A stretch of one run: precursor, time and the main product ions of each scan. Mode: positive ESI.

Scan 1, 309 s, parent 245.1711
83.083:7 143.108:12 153.126:9 162.010:7 169.092:7 181.121:8 182.126:7 183.107:6 199.171:9 217.074:6 217.137:11 245.174:100

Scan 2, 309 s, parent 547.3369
179.111:19 189.111:21 217.144:25 227.128:22 245.142:35 251.163:14 277.185:16 285.180:14 301.178:14 359.175:14 359.247:43 387.241:100 388.242:24 512.359:21 529.349:58 530.373:16 545.267:13 545.345:17

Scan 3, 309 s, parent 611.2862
90.058:44 193.126:66 205.134:48 228.139:45 259.155:52 270.068:53 280.270:54 295.099:54 298.274:65 333.214:55 338.198:49 396.228:54 408.247:47 412.211:46 423.186:100 573.384:51 609.318:57 609.367:60

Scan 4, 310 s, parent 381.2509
125.100:21 137.058:65 173.119:44 177.095:31 197.116:23 211.139:33 213.130:20 245.151:34 291.191:28 321.159:24 331.176:24 337.851:24 339.051:24 341.122:16 347.233:28 363.258:17 379.216:37 379.247:100

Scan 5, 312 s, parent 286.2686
238.257:5 268.264:100 269.268:19

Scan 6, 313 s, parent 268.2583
94.075:17 95.084:19 97.101:22 103.036:30 108.846:38 111.113:21 123.075:21 189.129:18 193.086:23 198.192:24 207.130:23 207.210:24 238.255:100 239.263:16 249.225:23 250.259:47 251.081:14 251.254:29

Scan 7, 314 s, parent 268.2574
93.069:23 107.057:26 113.056:16 121.100:33 125.096:48 152.051:38 171.096:22 208.073:13 211.201:17 227.200:22 238.253:100 239.255:51 240.018:11 249.145:30 250.246:35 250.264:47 251.181:12

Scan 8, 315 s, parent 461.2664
97.106:11 111.047:5 125.095:24 135.079:7 171.099:23 189.108:20 217.146:13 227.129:84 228.125:11 245.138:92 246.140:21 273.168:100 274.174:12 397.202:7 443.217:8 443.260:73 444.269:31 459.222:6

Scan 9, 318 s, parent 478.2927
105.063:13 111.082:12 153.092:27 171.110:15 171.132:12 189.110:30 197.117:26 199.136:17 217.146:42 227.127:100 228.139:14 245.139:46 273.155:14 415.222:18 443.212:20 443.263:79 444.245:18 461.277:18

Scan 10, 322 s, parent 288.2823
95.084:13 99.040:9 151.149:19 155.105:10 210.125:11 223.165:13 226.257:8 227.158:9 237.163:14 240.273:9 252.276:12 253.273:18 269.246:9 270.156:13 270.216:13 270.279:100 271.136:9 271.275:17

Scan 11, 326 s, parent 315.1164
105.033:11 149.059:100 150.063:11

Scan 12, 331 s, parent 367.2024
99.077:45 121.094:75 135.122:50 167.066:47 171.063:80 181.018:46 182.090:64 187.112:60 192.077:72 194.159:40 211.100:45 213.071:38 235.134:40 309.139:49 323.186:45 324.209:49 365.133:100 365.221:41

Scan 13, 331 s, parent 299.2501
95.085:4 121.099:8 123.119:5 139.111:5 215.179:5 227.129:9 239.244:5 240.094:5 252.268:10 255.161:6 257.241:6 259.264:4 263.227:5 264.240:8 264.266:5 282.277:100 297.293:4

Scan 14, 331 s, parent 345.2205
105.076:22 111.081:23 123.120:24 159.121:18 183.135:26 203.127:100 217.140:40 235.208:20 253.212:19 283.191:23 300.181:22 311.222:20 311.244:30 325.241:35 327.251:89 328.262:18 329.233:23 335.096:18

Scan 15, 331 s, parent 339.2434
87.040:6 139.110:5 151.146:6 179.109:14 203.173:5 217.132:7 227.164:6 244.167:6 259.164:5 274.173:5 275.234:5 291.193:5 293.215:10 337.018:6 337.039:9 337.109:96 337.232:12 339.247:100

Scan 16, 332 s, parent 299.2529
97.102:8 121.100:4 209.120:6 211.202:11 217.192:4 227.129:7 239.117:5 253.179:8 257.249:6 263.239:5 281.244:6 282.279:100 299.257:11

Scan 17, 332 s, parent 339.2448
97.068:4 99.044:5 165.131:4 183.063:5 207.142:4 231.179:5 247.241:5 275.198:5 292.192:4 293.200:4 295.221:4 297.069:4 321.195:5 323.261:4 337.104:88 337.196:8 337.234:4 339.249:100

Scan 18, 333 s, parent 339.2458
123.052:5 150.838:4 172.107:4 181.088:5 182.061:4 193.084:4 227.138:4 254.153:4 274.193:6 277.217:4 292.215:4 293.213:5 321.145:5 321.236:10 337.103:72 337.188:5 337.235:18 339.249:100

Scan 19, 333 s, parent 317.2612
101.057:20 107.083:18 125.130:22 149.059:100 156.115:20 180.143:33 217.187:22 227.111:27 235.204:17 245.191:20 245.238:30 253.249:20 255.157:18 263.238:28 281.246:59 300.259:43 301.276:18 315.166:17

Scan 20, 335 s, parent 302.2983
95.085:11 97.104:12 101.057:12 123.104:9 125.055:8 181.193:7 188.085:7 254.282:13 256.160:6 257.115:6 265.187:8 265.252:7 267.298:8 284.257:7 284.292:100 285.207:7 285.288:10 295.174:8

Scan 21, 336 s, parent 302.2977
97.104:8 107.089:12 146.087:7 151.149:7 167.112:7 175.144:8 184.090:7 199.175:8 226.113:8 241.156:7 254.251:8 254.271:7 265.248:9 267.168:6 282.272:14 284.294:100 285.305:42 300.267:8

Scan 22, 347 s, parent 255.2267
97.107:21 107.084:27 111.080:23 112.124:35 116.065:25 123.116:23 135.121:22 139.115:68 167.145:31 179.176:29 185.156:28 193.124:22 197.155:22 208.125:29 219.206:36 237.216:100 238.221:22 255.228:96

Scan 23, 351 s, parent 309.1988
131.069:4 134.101:5 137.093:6 141.137:4 165.091:11 167.064:4 193.122:16 245.186:6 255.199:4 273.186:6 291.196:100 292.204:10 307.143:4

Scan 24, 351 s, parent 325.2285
111.083:6 121.103:4 149.132:5 176.147:7 177.082:5 197.076:9 215.074:6 251.026:5 251.070:5 263.109:4 267.189:5 281.153:9 285.273:5 291.181:4 309.208:6 323.116:4 323.217:4 325.231:100

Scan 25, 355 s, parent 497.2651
104.107:29 137.060:3 176.187:3 184.026:4 184.073:61 227.129:4 239.116:3 258.106:5 281.131:4 295.153:5 313.207:3 313.277:8 333.225:3 365.234:3 395.278:3 478.297:3 495.325:4 497.272:100

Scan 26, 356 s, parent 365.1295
176.180:2 243.939:2 249.229:5 253.070:5 285.198:4 313.200:5 319.189:5 323.232:4 347.012:2 347.269:5 348.227:2 363.178:11 365.132:100

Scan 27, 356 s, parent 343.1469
97.062:6 105.032:22 106.044:5 109.097:5 151.076:5 155.068:5 163.029:5 163.075:100 164.078:16 165.079:7 218.092:5 223.091:6 235.204:6 278.188:6 279.108:6 295.193:9 323.242:6 341.141:5

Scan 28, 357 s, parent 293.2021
95.085:76 97.061:43 175.116:100 195.060:38 221.099:27 247.209:65 291.196:99

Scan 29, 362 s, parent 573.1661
147.066:3 163.080:4 215.125:3 216.124:4 238.188:3 295.189:3 296.176:3 303.210:3 363.139:3 367.206:3 379.250:3 403.212:3 471.203:3 537.308:3 558.322:3 570.031:3 571.340:12 573.172:100

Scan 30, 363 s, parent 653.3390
123.121:35 137.061:33 167.076:34 171.096:57 211.081:38 227.142:34 229.099:32 239.132:31 242.115:29 278.161:40 315.200:28 327.286:29 438.206:66 465.242:100 635.391:30 639.104:45 651.325:43 651.373:59

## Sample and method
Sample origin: Mus musculus
Acquired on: maXis
Preparation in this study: Mouse samples and SA113 culture extracts (EtOAc/CHCl3 or MeOH) analysed by LC-MS on a maXis qTOF instrument.
Group: G1
Study: Staphylococcus aureus SA113 - Mice atopic dermatitis experiments
Repository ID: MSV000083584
